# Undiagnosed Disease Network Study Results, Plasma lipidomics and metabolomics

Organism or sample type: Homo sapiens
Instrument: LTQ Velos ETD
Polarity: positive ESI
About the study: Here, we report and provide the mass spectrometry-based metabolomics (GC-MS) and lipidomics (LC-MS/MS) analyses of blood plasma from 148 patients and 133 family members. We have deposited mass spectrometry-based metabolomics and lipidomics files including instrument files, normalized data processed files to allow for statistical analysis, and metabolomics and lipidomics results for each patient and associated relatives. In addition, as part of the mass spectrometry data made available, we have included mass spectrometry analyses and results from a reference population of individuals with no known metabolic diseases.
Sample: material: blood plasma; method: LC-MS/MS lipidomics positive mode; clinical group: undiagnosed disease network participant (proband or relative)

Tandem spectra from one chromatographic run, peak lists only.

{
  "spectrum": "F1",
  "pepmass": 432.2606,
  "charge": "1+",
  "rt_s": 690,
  "ions": [[320.948, 0.116], [323.068, 0.094], [345.259, 0.149], [373.181, 0.164], [375.094, 0.174], [397.314, 0.138], [398.255, 0.109], [414.234, 0.082], [415.334, 1.000], [416.233, 0.900]]
}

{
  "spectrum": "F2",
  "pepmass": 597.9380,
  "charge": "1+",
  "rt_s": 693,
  "ions": [[311.256, 0.108], [353.257, 0.153], [467.252, 0.222], [509.358, 0.117], [537.320, 0.238], [538.008, 1.000], [539.296, 0.126], [579.362, 0.297], [580.414, 0.345], [581.480, 0.618]]
}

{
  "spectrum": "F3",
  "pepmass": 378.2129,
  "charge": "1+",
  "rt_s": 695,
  "ions": [[97.077, 0.444], [99.098, 0.463], [101.093, 0.256], [113.100, 0.293], [115.060, 0.521], [123.122, 0.279], [157.121, 0.454], [248.223, 0.348], [360.368, 1.000], [361.211, 0.955]]
}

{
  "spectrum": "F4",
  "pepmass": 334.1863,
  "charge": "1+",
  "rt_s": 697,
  "ions": [[97.102, 0.336], [101.126, 0.229], [113.081, 0.244], [115.134, 0.288], [149.024, 0.248], [167.090, 0.204], [169.125, 0.308], [171.156, 0.352], [316.207, 0.494], [317.182, 1.000]]
}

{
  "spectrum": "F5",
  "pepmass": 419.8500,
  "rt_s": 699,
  "ions": [[123.139, 0.168], [157.052, 0.220], [195.235, 0.216], [331.359, 0.184], [359.343, 0.225], [362.031, 0.298], [385.285, 0.272], [401.350, 1.000], [402.279, 0.583], [403.271, 0.766]]
}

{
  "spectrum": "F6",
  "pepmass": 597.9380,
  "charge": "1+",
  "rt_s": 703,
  "ions": [[295.265, 0.112], [311.353, 0.111], [353.144, 0.139], [467.287, 0.202], [537.878, 1.000], [539.297, 0.157], [563.236, 0.103], [579.551, 0.222], [580.446, 0.359], [581.465, 0.739]]
}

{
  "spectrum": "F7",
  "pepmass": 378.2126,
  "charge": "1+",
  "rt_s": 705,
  "ions": [[97.034, 0.237], [99.095, 0.397], [113.096, 0.306], [115.124, 0.293], [123.040, 0.243], [141.100, 0.273], [156.990, 0.310], [248.090, 0.386], [360.083, 1.000], [361.248, 0.678]]
}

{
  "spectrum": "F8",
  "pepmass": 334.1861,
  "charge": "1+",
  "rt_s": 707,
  "ions": [[97.078, 0.261], [109.067, 0.189], [113.125, 0.173], [115.109, 0.236], [156.983, 0.133], [169.102, 0.189], [171.119, 0.269], [299.164, 0.123], [316.227, 0.638], [317.119, 1.000]]
}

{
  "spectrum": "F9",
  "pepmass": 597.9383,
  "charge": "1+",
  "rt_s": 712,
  "ions": [[311.166, 0.164], [317.181, 0.125], [353.247, 0.127], [467.393, 0.168], [509.329, 0.148], [537.753, 1.000], [540.317, 0.120], [579.425, 0.337], [580.427, 0.303], [581.458, 0.824]]
}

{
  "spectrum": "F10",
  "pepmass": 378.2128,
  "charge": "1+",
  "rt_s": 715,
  "ions": [[97.078, 0.243], [98.965, 0.678], [111.064, 0.217], [113.057, 0.358], [115.138, 0.410], [123.149, 0.273], [157.070, 0.437], [248.205, 0.244], [360.276, 1.000], [361.155, 0.605]]
}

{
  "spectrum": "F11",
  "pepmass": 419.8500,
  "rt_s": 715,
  "ions": [[99.054, 0.179], [123.112, 0.187], [157.165, 0.175], [361.292, 0.186], [361.976, 0.159], [383.290, 0.198], [385.281, 0.233], [401.433, 1.000], [402.326, 0.659], [403.221, 0.806]]
}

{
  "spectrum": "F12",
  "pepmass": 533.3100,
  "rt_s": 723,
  "ions": [[403.216, 0.150], [415.720, 0.085], [445.209, 0.151], [475.050, 0.282], [497.408, 0.216], [498.278, 0.100], [514.435, 0.095], [515.417, 1.000], [516.240, 0.306], [524.828, 0.374]]
}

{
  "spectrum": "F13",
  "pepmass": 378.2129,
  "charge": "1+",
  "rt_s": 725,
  "ions": [[97.131, 0.590], [99.111, 0.669], [115.051, 0.466], [141.179, 0.466], [157.025, 0.585], [248.129, 0.520], [318.199, 0.399], [343.303, 0.452], [360.272, 0.981], [361.183, 1.000]]
}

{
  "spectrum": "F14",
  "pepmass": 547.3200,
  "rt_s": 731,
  "ions": [[417.152, 0.229], [459.292, 0.122], [487.230, 0.196], [489.267, 0.187], [501.222, 0.102], [511.334, 0.123], [512.307, 0.090], [528.703, 0.255], [529.448, 1.000], [530.368, 0.439]]
}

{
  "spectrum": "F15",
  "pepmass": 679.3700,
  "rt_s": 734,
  "ions": [[435.325, 0.091], [549.344, 0.188], [591.365, 0.136], [619.402, 0.227], [620.770, 0.116], [621.384, 1.000], [622.313, 0.134], [661.522, 0.399], [662.493, 0.441], [663.515, 0.170]]
}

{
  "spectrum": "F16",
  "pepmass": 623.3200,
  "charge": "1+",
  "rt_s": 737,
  "ions": [[147.117, 0.069], [148.120, 0.032], [244.998, 0.059], [295.110, 0.031], [377.092, 0.062], [378.096, 0.064], [433.155, 0.370], [434.158, 0.539], [435.161, 0.121], [623.318, 1.000]]
}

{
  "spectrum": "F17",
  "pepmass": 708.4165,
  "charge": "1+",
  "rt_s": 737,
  "ions": [[261.945, 0.091], [535.439, 0.134], [578.480, 0.175], [619.647, 0.099], [621.311, 1.000], [648.322, 0.176], [650.405, 0.148], [673.483, 0.195], [690.296, 0.257], [691.615, 0.155]]
}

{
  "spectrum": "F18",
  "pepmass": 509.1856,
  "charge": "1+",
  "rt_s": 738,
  "ions": [[223.022, 0.115], [279.074, 0.084], [397.009, 0.045], [453.124, 1.000], [453.830, 0.029]]
}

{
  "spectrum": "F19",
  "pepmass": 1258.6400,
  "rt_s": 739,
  "ions": [[607.384, 0.465], [638.481, 1.000], [730.568, 0.367], [1023.564, 0.825], [1121.912, 0.561], [1142.698, 0.511], [1196.899, 0.382], [1225.972, 0.418], [1240.126, 0.731], [1241.118, 0.496]]
}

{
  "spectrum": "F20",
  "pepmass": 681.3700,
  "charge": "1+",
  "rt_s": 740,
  "ions": [[437.363, 0.080], [500.530, 0.113], [501.610, 0.084], [551.436, 0.095], [621.269, 0.330], [622.367, 1.000], [623.524, 0.071], [639.473, 0.110], [663.471, 0.205], [672.261, 0.098]]
}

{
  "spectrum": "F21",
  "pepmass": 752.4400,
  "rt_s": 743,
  "ions": [[621.281, 0.561], [622.410, 0.364], [667.377, 0.240], [692.372, 0.655], [694.529, 0.439], [716.335, 0.241], [717.572, 0.274], [734.560, 1.000], [735.420, 0.665], [743.206, 0.333]]
}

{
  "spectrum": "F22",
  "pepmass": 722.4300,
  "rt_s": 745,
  "ions": [[97.064, 0.036], [99.043, 0.034], [101.060, 0.030], [102.128, 1.000], [115.075, 0.031], [123.080, 0.025], [133.087, 0.034], [184.074, 0.031], [247.207, 0.021], [249.998, 0.020]]
}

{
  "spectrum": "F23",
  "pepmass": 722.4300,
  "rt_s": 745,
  "ions": [[362.173, 0.088], [591.451, 0.117], [592.450, 0.166], [622.662, 0.084], [662.095, 0.215], [663.500, 0.130], [687.435, 0.191], [704.805, 0.464], [705.547, 1.000], [713.911, 0.148]]
}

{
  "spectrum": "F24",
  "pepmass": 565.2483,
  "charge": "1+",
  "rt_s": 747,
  "ions": [[215.130, 0.042], [241.150, 0.040], [271.173, 0.100], [279.133, 0.051], [335.118, 0.183], [453.072, 0.048], [509.177, 1.000], [547.395, 0.036], [548.388, 0.021]]
}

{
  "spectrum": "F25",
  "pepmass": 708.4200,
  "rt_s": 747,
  "ions": [[403.266, 0.198], [578.503, 0.332], [619.332, 0.186], [621.446, 0.239], [648.528, 0.350], [650.503, 0.159], [662.728, 0.127], [673.329, 0.390], [690.440, 0.747], [691.382, 1.000]]
}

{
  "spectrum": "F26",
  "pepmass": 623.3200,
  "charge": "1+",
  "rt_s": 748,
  "ions": [[271.191, 0.057], [272.183, 0.077], [335.214, 0.065], [336.144, 0.084], [337.173, 0.073], [510.238, 0.151], [511.209, 0.238], [566.313, 0.279], [567.268, 1.000], [623.322, 0.697]]
}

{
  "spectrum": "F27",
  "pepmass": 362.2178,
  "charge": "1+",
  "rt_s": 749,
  "ions": [[99.130, 0.193], [113.057, 0.167], [115.049, 0.086], [123.145, 0.092], [157.149, 0.077], [181.216, 0.068], [232.276, 0.076], [302.133, 0.074], [344.352, 0.403], [345.274, 1.000]]
}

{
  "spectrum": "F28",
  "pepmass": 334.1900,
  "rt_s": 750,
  "ions": [[97.098, 0.192], [101.002, 0.286], [115.105, 0.211], [157.041, 0.185], [169.095, 0.234], [171.029, 0.339], [215.103, 0.163], [274.267, 0.162], [316.213, 0.550], [317.149, 1.000]]
}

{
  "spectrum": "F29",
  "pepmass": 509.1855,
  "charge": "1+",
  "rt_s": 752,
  "ions": [[223.087, 0.137], [279.109, 0.105], [379.133, 0.067], [395.139, 0.078], [397.104, 0.151], [449.085, 0.220], [451.290, 0.102], [453.100, 1.000], [490.504, 0.118], [491.357, 0.369]]
}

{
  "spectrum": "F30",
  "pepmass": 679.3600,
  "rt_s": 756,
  "ions": [[407.311, 0.157], [435.268, 0.121], [463.303, 0.138], [549.408, 0.514], [565.328, 0.139], [591.538, 0.161], [619.243, 0.434], [621.328, 0.291], [661.496, 1.000], [662.505, 0.675]]
}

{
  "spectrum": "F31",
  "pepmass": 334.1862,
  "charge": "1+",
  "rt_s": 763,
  "ions": [[97.136, 0.324], [115.132, 0.289], [123.143, 0.141], [167.119, 0.197], [169.110, 0.306], [171.197, 0.211], [215.266, 0.140], [299.235, 0.174], [316.212, 0.804], [317.132, 1.000]]
}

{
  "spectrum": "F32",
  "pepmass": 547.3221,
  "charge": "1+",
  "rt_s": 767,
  "ions": [[417.355, 0.204], [459.442, 0.108], [486.817, 0.071], [487.459, 0.149], [489.374, 0.128], [511.482, 0.107], [512.368, 0.147], [528.705, 0.160], [529.501, 1.000], [530.390, 0.379]]
}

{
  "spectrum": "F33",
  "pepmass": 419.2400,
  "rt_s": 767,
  "ions": [[127.062, 0.065], [275.079, 0.075], [293.202, 0.090], [359.143, 0.052], [361.059, 0.048], [362.106, 0.057], [363.084, 0.163], [401.338, 0.370], [402.215, 0.091], [419.246, 1.000]]
}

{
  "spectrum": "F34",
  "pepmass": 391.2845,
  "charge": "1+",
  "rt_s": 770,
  "ions": [[113.050, 0.469], [148.980, 1.000], [150.001, 0.510], [157.050, 0.189], [262.162, 0.212], [279.160, 0.554], [280.132, 0.943], [357.259, 0.310], [374.222, 0.616], [375.158, 0.721]]
}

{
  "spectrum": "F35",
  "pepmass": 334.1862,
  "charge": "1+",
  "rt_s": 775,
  "ions": [[97.092, 0.273], [100.986, 0.255], [113.121, 0.289], [115.151, 0.261], [157.171, 0.167], [169.098, 0.310], [171.125, 0.334], [215.158, 0.161], [316.148, 0.652], [317.209, 1.000]]
}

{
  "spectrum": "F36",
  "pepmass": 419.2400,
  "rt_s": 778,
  "ions": [[109.101, 0.037], [123.081, 0.046], [123.116, 0.051], [149.024, 0.261], [162.934, 0.038], [181.124, 0.034], [238.017, 0.036], [360.839, 1.000], [363.168, 0.048], [401.339, 0.036]]
}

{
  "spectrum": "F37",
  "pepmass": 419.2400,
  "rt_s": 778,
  "ions": [[85.109, 0.157], [127.129, 0.511], [275.044, 0.607], [293.175, 0.409], [331.198, 0.138], [359.154, 0.231], [361.170, 0.129], [363.161, 0.158], [401.308, 1.000], [402.263, 0.291]]
}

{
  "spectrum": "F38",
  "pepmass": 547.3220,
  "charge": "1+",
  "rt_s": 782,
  "ions": [[417.209, 0.148], [459.446, 0.127], [487.165, 0.198], [489.301, 0.164], [503.276, 0.082], [511.388, 0.120], [512.249, 0.090], [528.405, 0.314], [529.442, 1.000], [530.359, 0.341]]
}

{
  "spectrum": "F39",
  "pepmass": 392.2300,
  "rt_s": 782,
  "ions": [[92.106, 0.058], [97.065, 0.072], [99.044, 0.069], [149.023, 1.000], [150.027, 0.445], [167.035, 0.086], [168.037, 0.061], [339.335, 0.049], [389.378, 0.061]]
}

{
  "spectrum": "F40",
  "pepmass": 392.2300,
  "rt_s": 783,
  "ions": [[113.087, 0.461], [149.023, 1.000], [150.034, 0.592], [157.090, 0.178], [262.262, 0.143], [279.173, 0.381], [280.139, 0.771], [357.228, 0.306], [374.360, 0.679], [375.288, 0.707]]
}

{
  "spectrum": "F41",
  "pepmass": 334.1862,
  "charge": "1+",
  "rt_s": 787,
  "ions": [[101.138, 0.197], [115.015, 0.247], [149.097, 0.221], [167.082, 0.239], [169.148, 0.326], [171.047, 0.363], [215.125, 0.160], [299.063, 0.179], [316.309, 0.582], [317.230, 1.000]]
}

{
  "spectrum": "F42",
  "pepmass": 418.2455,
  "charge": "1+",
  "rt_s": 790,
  "ions": [[97.065, 0.034], [123.080, 0.047], [149.024, 0.503], [180.196, 0.034], [185.181, 0.032], [237.912, 0.032], [329.676, 0.032], [359.183, 0.034], [360.839, 1.000], [401.335, 0.036]]
}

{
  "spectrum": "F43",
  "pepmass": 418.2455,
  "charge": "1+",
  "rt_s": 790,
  "ions": [[85.079, 0.247], [127.113, 0.851], [261.117, 0.088], [275.099, 1.000], [293.147, 0.406], [359.263, 0.110], [361.265, 0.088], [363.251, 0.091], [401.316, 0.751], [402.249, 0.245]]
}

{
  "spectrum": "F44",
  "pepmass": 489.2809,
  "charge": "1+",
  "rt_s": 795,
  "ions": [[317.165, 0.144], [359.262, 0.121], [377.057, 0.231], [401.262, 0.146], [429.172, 0.269], [431.250, 0.174], [453.325, 0.124], [471.263, 1.000], [472.216, 0.555], [480.854, 0.629]]
}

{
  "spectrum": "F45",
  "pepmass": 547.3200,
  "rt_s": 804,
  "ions": [[417.320, 0.322], [447.329, 0.097], [459.292, 0.163], [487.321, 0.180], [489.121, 0.225], [511.388, 0.102], [512.350, 0.162], [528.518, 0.132], [529.414, 1.000], [530.349, 0.545]]
}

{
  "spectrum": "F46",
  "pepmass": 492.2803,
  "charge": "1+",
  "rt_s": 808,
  "ions": [[123.134, 0.257], [157.146, 0.171], [270.212, 0.236], [362.289, 0.414], [432.340, 0.381], [457.171, 0.281], [473.418, 0.289], [474.344, 1.000], [475.213, 0.702], [483.671, 0.233]]
}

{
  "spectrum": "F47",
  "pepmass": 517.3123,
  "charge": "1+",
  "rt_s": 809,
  "ions": [[255.213, 0.094], [331.262, 0.121], [387.189, 0.239], [429.371, 0.114], [443.247, 0.099], [457.218, 0.253], [459.354, 0.112], [481.384, 0.124], [499.394, 1.000], [500.341, 0.397]]
}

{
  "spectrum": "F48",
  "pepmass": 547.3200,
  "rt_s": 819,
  "ions": [[417.272, 0.226], [459.201, 0.134], [487.413, 0.228], [489.332, 0.209], [501.431, 0.127], [511.449, 0.201], [512.267, 0.118], [528.591, 0.143], [529.437, 1.000], [530.372, 0.556]]
}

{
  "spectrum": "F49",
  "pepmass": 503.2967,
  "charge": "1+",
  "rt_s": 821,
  "ions": [[373.219, 0.183], [415.339, 0.156], [443.187, 0.168], [445.269, 0.130], [447.303, 0.106], [467.349, 0.099], [484.492, 0.145], [485.384, 1.000], [486.415, 0.693], [494.527, 0.154]]
}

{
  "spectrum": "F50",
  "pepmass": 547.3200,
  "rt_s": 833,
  "ions": [[417.261, 0.282], [459.281, 0.155], [487.274, 0.291], [489.370, 0.153], [501.335, 0.114], [512.319, 0.126], [528.862, 0.308], [529.557, 1.000], [530.382, 0.529], [538.689, 0.134]]
}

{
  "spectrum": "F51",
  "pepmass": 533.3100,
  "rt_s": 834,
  "ions": [[343.164, 0.117], [403.196, 0.229], [473.194, 0.227], [475.164, 0.210], [487.387, 0.128], [497.342, 0.208], [498.354, 0.125], [515.354, 1.000], [516.404, 0.356], [524.786, 0.700]]
}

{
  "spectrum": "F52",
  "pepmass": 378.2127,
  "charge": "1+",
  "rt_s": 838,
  "ions": [[96.989, 0.535], [99.011, 0.716], [111.136, 0.304], [113.035, 0.455], [115.072, 0.606], [157.082, 0.470], [248.308, 0.310], [318.152, 0.363], [360.244, 1.000], [361.128, 0.790]]
}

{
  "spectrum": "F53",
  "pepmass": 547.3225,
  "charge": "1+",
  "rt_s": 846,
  "ions": [[417.234, 0.245], [459.237, 0.168], [473.437, 0.087], [487.296, 0.271], [489.445, 0.095], [501.351, 0.104], [512.315, 0.116], [529.360, 1.000], [530.386, 0.524], [538.482, 0.099]]
}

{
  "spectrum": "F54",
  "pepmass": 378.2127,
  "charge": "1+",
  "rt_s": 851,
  "ions": [[99.038, 0.458], [111.124, 0.276], [113.055, 0.295], [114.998, 0.417], [123.159, 0.241], [141.148, 0.392], [157.100, 0.428], [248.149, 0.335], [360.231, 1.000], [361.244, 0.932]]
}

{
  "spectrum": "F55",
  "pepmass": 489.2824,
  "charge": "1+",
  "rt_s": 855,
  "ions": [[317.163, 0.138], [327.256, 0.216], [328.330, 0.356], [377.113, 0.178], [401.229, 0.163], [429.225, 0.284], [453.430, 0.137], [471.343, 1.000], [472.388, 0.517], [480.953, 0.579]]
}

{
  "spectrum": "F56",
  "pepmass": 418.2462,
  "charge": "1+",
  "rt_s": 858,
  "ions": [[109.101, 0.040], [123.081, 0.029], [123.117, 0.023], [149.024, 0.269], [315.721, 0.021], [335.833, 0.044], [360.840, 1.000], [377.834, 0.023]]
}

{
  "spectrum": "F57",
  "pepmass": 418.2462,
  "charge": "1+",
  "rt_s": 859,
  "ions": [[127.114, 0.614], [149.009, 0.287], [275.159, 1.000], [289.153, 0.143], [293.202, 0.271], [359.242, 0.143], [373.421, 0.130], [383.387, 0.147], [401.292, 0.803], [402.254, 0.208]]
}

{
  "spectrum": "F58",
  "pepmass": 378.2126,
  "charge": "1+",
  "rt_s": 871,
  "ions": [[97.078, 0.442], [99.090, 0.623], [111.137, 0.239], [115.140, 0.407], [123.025, 0.405], [248.226, 0.296], [318.344, 0.259], [343.227, 0.319], [360.377, 0.779], [361.256, 1.000]]
}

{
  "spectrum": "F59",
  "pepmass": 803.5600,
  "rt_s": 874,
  "ions": [[184.073, 0.182], [203.144, 0.020], [219.175, 1.000], [220.178, 0.807], [221.181, 0.150]]
}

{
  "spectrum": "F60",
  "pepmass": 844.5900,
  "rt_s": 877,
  "ions": [[497.378, 0.150], [714.438, 0.198], [724.515, 0.230], [756.426, 0.177], [784.510, 0.303], [786.398, 0.399], [809.669, 0.155], [826.493, 1.000], [827.494, 0.249], [835.480, 0.199]]
}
